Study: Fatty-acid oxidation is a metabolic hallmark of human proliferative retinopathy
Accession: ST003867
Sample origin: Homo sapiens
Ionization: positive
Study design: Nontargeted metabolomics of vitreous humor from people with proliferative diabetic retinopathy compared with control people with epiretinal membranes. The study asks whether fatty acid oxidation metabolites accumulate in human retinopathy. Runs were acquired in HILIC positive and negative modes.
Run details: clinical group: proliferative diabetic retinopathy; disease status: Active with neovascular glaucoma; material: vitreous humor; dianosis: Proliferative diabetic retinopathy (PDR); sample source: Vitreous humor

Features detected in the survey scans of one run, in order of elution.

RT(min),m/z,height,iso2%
7.07,244.053,1.1e5,-
7.08,254.009,6.3e5,-
7.08,329.142,5.8e5,-
7.08,339.098,4.0e5,-
7.08,397.130,3.8e5,-
7.08,492.174,2.6e5,-
7.08,407.085,2.5e5,-
7.08,317.116,1.8e5,-
7.08,482.219,1.5e5,-
7.08,273.053,1.3e5,-
7.08,645.251,1.0e5,-
7.08,650.229,9.8e4,-
7.09,232.027,2.7e5,-
7.09,116.082,2.0e5,-
7.09,192.040,1.7e5,-
7.09,295.035,1.7e5,-
7.09,560.162,1.6e5,-
7.09,475.073,1.5e5,-
7.11,150.058,9.8e5,-
7.12,104.082,1.2e5,-
7.12,133.032,1.6e6,-
7.13,128.143,2.9e5,-
7.13,273.254,1.5e5,-
7.14,150.128,1.1e6,-
7.14,104.053,7.5e5,5
7.14,245.004,9.0e4,-
7.15,194.022,1.4e6,4
7.15,281.105,1.9e5,38
7.16,86.060,3.4e5,-
7.16,271.965,1.8e5,-
7.16,329.997,1.4e5,-
7.16,303.087,1.2e5,-
7.17,214.141,3.0e5,-
7.17,167.093,2.0e5,-
7.17,172.956,1.0e5,-
7.18,144.982,8.4e5,-
7.18,217.107,5.6e5,-
7.18,184.985,2.0e5,-
7.18,139.988,1.1e5,-
7.18,181.988,9.6e4,-
7.19,171.149,1.6e6,-
7.19,128.082,2.2e5,-
7.20,214.095,9.4e4,-
7.21,133.105,1.2e6,-
7.21,254.009,3.2e5,-
7.21,329.142,2.9e5,-
7.21,339.098,2.0e5,-
7.21,389.983,1.6e5,-
7.21,192.040,1.2e5,-
7.21,407.085,1.2e5,-
7.21,492.174,1.1e5,-
7.22,397.130,1.7e5,-
7.22,232.027,1.5e5,-
7.22,152.071,1.3e5,-
7.22,295.035,9.2e4,-
7.25,114.091,7.5e5,-
7.25,75.100,7.1e5,-
7.25,141.000,6.1e5,-
7.25,149.023,5.6e5,-
7.25,217.107,5.6e5,-
7.26,184.985,1.4e5,-
7.27,144.982,1.4e6,-
7.27,100.076,3.7e5,-
7.27,134.117,3.7e5,-
7.27,147.993,1.2e5,-
7.28,312.041,7.8e5,-
7.28,270.978,4.0e5,-
7.28,104.107,3.6e5,-
7.28,170.027,1.1e5,-
7.29,165.113,1.6e6,-
7.29,90.977,1.5e6,-
7.29,250.178,3.8e5,-
7.29,136.048,2.1e5,-
7.29,183.074,1.5e5,-
7.30,126.066,2.4e5,-
7.30,258.108,1.6e5,-
7.31,173.078,1.9e5,-
7.31,217.105,1.1e5,-
7.31,225.915,9.3e4,-
7.31,725.556,9.2e4,-
7.32,253.909,9.8e4,-
7.32,305.157,1.9e5,-
7.32,216.923,1.4e5,-
7.33,91.980,8.5e5,-
7.33,214.141,5.4e5,-
7.33,362.913,3.3e5,-
7.33,261.131,1.4e5,-
7.33,225.299,1.0e5,-
7.33,433.921,9.1e4,-
7.34,92.981,3.7e5,-
7.34,90.730,1.6e5,-
7.35,771.352,4.6e5,-
7.35,129.052,1.9e5,-
7.35,193.131,1.7e5,-
7.35,301.141,1.4e5,-
7.35,349.183,1.3e5,-
7.36,736.856,1.0e6,-
7.36,70.540,4.6e5,-
7.36,668.869,3.6e5,-
7.36,226.565,3.6e5,-
7.36,199.990,2.9e5,-
7.36,128.143,2.6e5,-
7.36,159.192,2.5e5,-
7.36,180.006,2.2e5,-
7.36,107.727,2.0e5,-
7.36,703.364,1.9e5,-
7.36,226.561,1.8e5,-
7.36,221.162,1.8e5,-
7.36,70.540,1.1e5,-
7.37,236.071,1.2e6,-
7.37,132.003,1.1e6,-
7.37,185.115,7.6e5,-
7.37,227.340,6.0e5,-
7.37,78.094,3.6e5,-
7.37,85.648,2.8e5,-
7.37,239.089,2.5e5,-
7.37,296.943,2.3e5,-
7.37,93.203,2.2e5,-
7.37,220.167,1.2e5,-
7.37,100.757,9.4e4,-
7.38,157.084,8.3e5,-
7.38,295.942,5.1e5,-
7.38,158.737,1.6e5,-
7.39,737.358,2.9e5,-
7.39,372.882,1.6e5,-
7.39,315.981,1.3e5,-
7.39,250.051,9.7e4,-
7.40,245.222,1.3e5,-
7.40,215.088,9.3e4,-
7.42,88.076,3.6e5,-
7.43,188.071,1.3e6,-
7.43,337.113,1.2e6,-
7.43,144.982,7.8e5,-
7.43,304.894,6.6e5,-
7.43,83.060,5.8e5,-
7.43,210.053,5.5e5,-
7.43,253.910,2.9e5,-
7.43,225.915,2.8e5,-
7.43,440.869,2.5e5,-
7.43,275.892,2.4e5,-
7.43,306.895,2.0e5,-
7.43,236.907,1.2e5,-
7.43,473.088,1.2e5,-
7.43,194.115,9.7e4,-
7.44,270.123,9.3e4,-
7.45,285.100,3.1e5,-
7.45,286.090,1.1e5,-
7.46,162.050,1.2e6,-
7.46,72.081,8.3e5,-
7.46,144.982,6.7e5,-
7.46,166.117,1.7e5,-
7.46,172.094,1.1e5,-
7.46,123.092,9.7e4,-
7.46,75.100,2.8e5,-
7.47,83.060,5.9e5,-
7.48,182.985,1.5e6,-
7.49,501.987,6.3e5,-
7.49,434.000,5.0e5,-
7.49,366.012,2.9e5,-
7.49,569.975,2.4e5,-
7.49,637.962,1.5e5,-
7.49,773.937,1.2e5,-
7.49,447.041,1.2e5,-
7.50,230.038,6.1e5,-
7.50,573.061,4.3e5,-
7.50,437.086,3.8e5,-
7.50,505.073,3.7e5,-
7.50,641.048,1.5e5,-
7.50,705.950,1.4e5,-
7.50,709.036,1.2e5,-
7.50,342.051,8.9e4,-
7.51,301.111,1.6e6,-
7.51,141.959,1.1e6,-
7.51,440.172,9.7e5,-
7.51,644.134,3.7e5,-
7.51,576.147,3.0e5,-
7.51,508.160,2.9e5,-
7.51,715.208,1.9e5,-
7.51,579.233,1.4e5,-
7.51,712.122,1.3e5,-
7.52,303.884,2.2e5,-
7.52,518.115,1.6e5,50
7.52,239.993,1.3e5,-
7.52,96.081,1.2e5,-
7.52,275.889,1.2e5,-
7.52,143.959,1.1e5,-
7.52,119.083,9.8e4,-
7.52,379.054,9.6e4,-
7.52,154.990,9.6e4,-
7.52,783.195,9.1e4,-
7.52,589.189,8.9e4,-
7.53,448.222,5.6e5,-
7.53,125.130,2.1e5,-
7.53,647.220,1.9e5,-
7.53,584.197,1.9e5,-
7.53,228.196,1.8e5,-
7.53,79.125,1.7e5,-
7.53,655.271,1.3e5,-
7.53,450.127,1.0e5,-
7.53,73.078,9.3e4,-
